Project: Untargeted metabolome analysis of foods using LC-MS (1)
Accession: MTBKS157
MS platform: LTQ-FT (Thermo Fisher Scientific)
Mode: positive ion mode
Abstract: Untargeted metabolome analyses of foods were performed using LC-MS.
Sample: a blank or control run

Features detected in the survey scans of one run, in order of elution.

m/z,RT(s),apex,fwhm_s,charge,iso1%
392.287,4535,2.7e3,21,-,-
690.555,4535,2.6e3,15,-,-
789.172,4537,4.6e3,26,-,-
297.242,4537,4.3e3,36,-,-
613.813,4537,4.2e3,19,-,-
360.238,4537,2.3e3,38,-,-
325.210,4539,2.8e3,64,-,-
390.267,4541,2.7e3,49,-,-
369.224,4541,2.3e3,30,-,-
355.230,4543,4.1e3,34,-,-
254.089,4543,4.0e3,11,-,-
376.287,4546,3.7e3,8,1,30
422.293,4546,3.0e3,146,-,-
449.148,4546,2.5e3,26,-,-
392.287,4548,3.2e3,13,-,-
394.575,4548,2.7e3,41,-,-
458.278,4548,2.6e3,43,-,-
360.238,4548,2.6e3,39,-,-
520.461,4548,2.3e3,17,-,-
789.139,4550,4.7e3,19,-,-
440.267,4552,3.4e3,64,-,-
311.221,4554,5.7e3,17,-,-
392.287,4554,3.2e3,28,-,-
449.149,4560,2.3e3,11,-,-
1104.806,4563,2.8e3,34,-,-
422.256,4563,2.7e3,71,-,-
920.677,4563,2.6e3,23,-,-
344.269,4565,2.3e3,53,-,-
789.149,4567,4.7e3,11,-,-
369.224,4567,2.5e3,39,-,-
552.420,4571,4.4e3,17,-,-
394.588,4571,3.4e3,34,-,-
413.233,4571,3.0e3,115,-,-
198.185,4571,2.6e3,54,-,-
502.199,4571,2.5e3,20,-,-
297.242,4573,3.8e3,11,-,-
360.274,4573,3.7e3,28,-,-
1380.976,4573,3.5e3,56,-,-
424.940,4573,3.5e3,30,-,-
283.263,4573,2.3e3,20,-,-
424.922,4576,3.2e3,17,-,-
788.477,4576,2.9e3,22,1,45
460.330,4576,2.3e3,22,-,-
297.242,4580,4.9e3,13,-,-
552.402,4580,4.0e3,37,-,-
422.293,4580,3.1e3,45,-,-
460.339,4580,2.6e3,26,-,-
613.769,4582,5.0e3,22,-,-
690.489,4582,4.8e3,28,-,-
789.125,4582,3.6e3,28,-,-
394.569,4582,2.3e3,26,-,-
744.452,4584,4.1e3,21,1,50
392.287,4584,3.3e3,15,-,-
789.149,4587,5.2e3,15,-,-
552.411,4587,4.6e3,30,-,-
254.089,4587,3.3e3,10,-,-
920.668,4587,3.0e3,26,-,-
369.224,4587,3.0e3,30,-,-
460.342,4587,2.7e3,43,-,-
295.227,4589,2.9e3,49,-,-
440.267,4589,2.9e3,11,-,-
424.935,4591,3.6e3,49,-,-
460.351,4593,2.5e3,17,-,-
789.165,4595,4.9e3,19,-,-
424.940,4595,3.2e3,17,-,-
249.206,4595,3.0e3,28,-,-
920.687,4595,2.5e3,19,-,-
502.204,4595,2.4e3,25,-,-
198.185,4595,2.3e3,34,-,-
327.271,4599,5.4e3,30,-,-
297.242,4599,4.7e3,17,1,23
690.540,4599,4.5e3,11,-,-
700.426,4599,4.1e3,21,1,42
355.230,4599,3.5e3,36,1,22
613.826,4599,3.3e3,7,-,-
552.434,4599,3.0e3,13,-,-
1381.015,4599,2.9e3,13,-,-
394.592,4601,3.6e3,19,-,-
345.282,4601,2.3e3,30,-,-
283.263,4603,2.5e3,28,-,-
440.267,4608,3.5e3,30,-,-
876.532,4608,3.2e3,21,1,56
656.400,4610,3.7e3,23,1,41
789.125,4612,4.6e3,12,-,-
394.571,4612,3.4e3,19,-,-
502.177,4612,2.6e3,14,-,-
344.269,4612,2.5e3,17,-,-
392.287,4614,2.8e3,23,-,-
460.330,4614,2.6e3,14,-,-
360.238,4614,2.3e3,39,-,-
690.477,4616,4.4e3,13,-,-
613.758,4616,4.2e3,13,-,-
360.274,4616,3.8e3,45,1,35
789.116,4616,3.0e3,17,-,-
552.388,4616,2.4e3,19,-,-
283.263,4618,2.3e3,17,-,-
789.139,4620,4.6e3,32,-,-
1380.958,4620,3.7e3,25,-,-
357.245,4622,3.5e3,103,1,22
612.374,4622,3.2e3,17,-,-
502.187,4622,2.4e3,26,-,-
394.577,4624,3.6e3,15,-,-
254.089,4624,3.0e3,19,-,-
394.585,4627,3.9e3,41,-,-
392.287,4627,3.0e3,17,-,-
502.195,4627,2.7e3,60,-,-
789.156,4629,5.7e3,28,3,76
552.415,4629,4.6e3,22,-,-
424.937,4629,3.9e3,50,-,-
394.591,4631,3.8e3,32,-,-
424.943,4631,3.8e3,30,-,-
920.684,4631,2.8e3,28,-,-
460.353,4631,2.6e3,32,-,-
502.203,4631,2.5e3,24,-,-
297.242,4633,4.7e3,30,-,-
249.206,4633,4.1e3,134,-,-
690.531,4633,3.7e3,15,-,-
789.173,4633,3.4e3,6,-,-
344.269,4633,2.8e3,22,-,-
381.243,4635,2.4e3,75,-,-
422.256,4638,3.1e3,15,-,-
1104.806,4638,2.8e3,24,-,-
351.214,4638,2.4e3,34,-,-
552.421,4639,4.1e3,12,-,-
355.230,4639,3.6e3,13,-,-
392.287,4639,2.6e3,15,-,-
727.426,4642,3.2e3,19,1,46
552.396,4644,4.3e3,9,-,-
424.922,4644,3.8e3,17,-,-
394.572,4644,3.6e3,13,-,-
344.269,4644,2.4e3,22,-,-
789.148,4650,4.4e3,13,-,-
424.932,4650,3.4e3,31,-,-
1104.790,4650,2.3e3,15,-,-
357.245,4653,4.1e3,80,1,25
392.287,4653,3.4e3,33,-,-
460.346,4653,2.8e3,28,-,-
440.267,4655,3.9e3,58,1,29
458.278,4655,2.7e3,48,1,34
360.238,4655,2.6e3,37,-,-
297.242,4657,5.3e3,24,-,-
683.400,4657,3.3e3,20,1,40
347.262,4657,2.7e3,107,-,-
422.293,4659,3.4e3,41,2,30
297.242,4664,4.5e3,13,-,-
552.385,4664,4.5e3,11,-,-
394.563,4664,3.5e3,13,-,-
460.322,4664,2.9e3,20,-,-
362.253,4664,2.4e3,18,-,-
360.274,4666,4.2e3,39,-,-
402.357,4666,3.1e3,24,1,25
295.227,4666,2.4e3,43,-,-
552.403,4668,4.4e3,11,-,-
369.224,4668,3.5e3,116,-,-
920.653,4668,2.8e3,32,-,-
345.282,4668,2.4e3,17,1,32
502.184,4668,2.3e3,20,-,-
639.373,4670,2.5e3,20,-,-
690.460,4672,3.9e3,19,-,-
690.445,4672,3.8e3,13,-,-
402.358,4672,3.1e3,15,1,25
413.233,4672,2.9e3,89,-,-
422.257,4672,2.7e3,37,-,-
552.361,4672,2.5e3,13,-,-
613.749,4674,4.8e3,9,-,-
424.910,4674,3.0e3,15,-,-
789.101,4677,4.9e3,11,-,-
355.230,4677,4.2e3,41,-,-
502.167,4677,2.4e3,33,-,-
460.318,4677,2.3e3,15,-,-
283.263,4679,2.4e3,69,-,-
198.185,4681,2.5e3,89,-,-
365.272,4683,4.2e3,114,-,-
390.267,4683,2.4e3,43,-,-
595.347,4683,2.3e3,22,-,-
394.579,4685,4.0e3,30,-,-
1380.956,4685,3.4e3,15,-,-
392.287,4685,3.2e3,31,-,-
460.341,4685,2.8e3,19,-,-
1104.775,4685,2.5e3,32,-,-
552.407,4687,4.9e3,30,-,-
355.230,4687,3.9e3,13,-,-
422.293,4687,2.6e3,35,2,44
342.254,4689,2.3e3,26,-,-
552.395,4692,5.1e3,28,-,-
394.573,4692,4.7e3,35,-,-
360.274,4692,4.6e3,28,-,-
424.923,4692,4.5e3,24,-,-
460.332,4692,3.5e3,63,-,-
1104.757,4692,3.1e3,26,-,-
381.243,4696,2.7e3,39,-,-
344.269,4698,3.1e3,48,-,-
365.272,4700,3.0e3,44,-,-
690.455,4702,3.7e3,16,-,-
1380.884,4702,3.0e3,15,-,-
552.371,4702,2.6e3,7,-,-
524.321,4702,2.5e3,9,-,-
295.227,4702,2.4e3,48,-,-
690.467,4705,5.8e3,11,-,-
700.426,4705,2.5e3,24,-,-
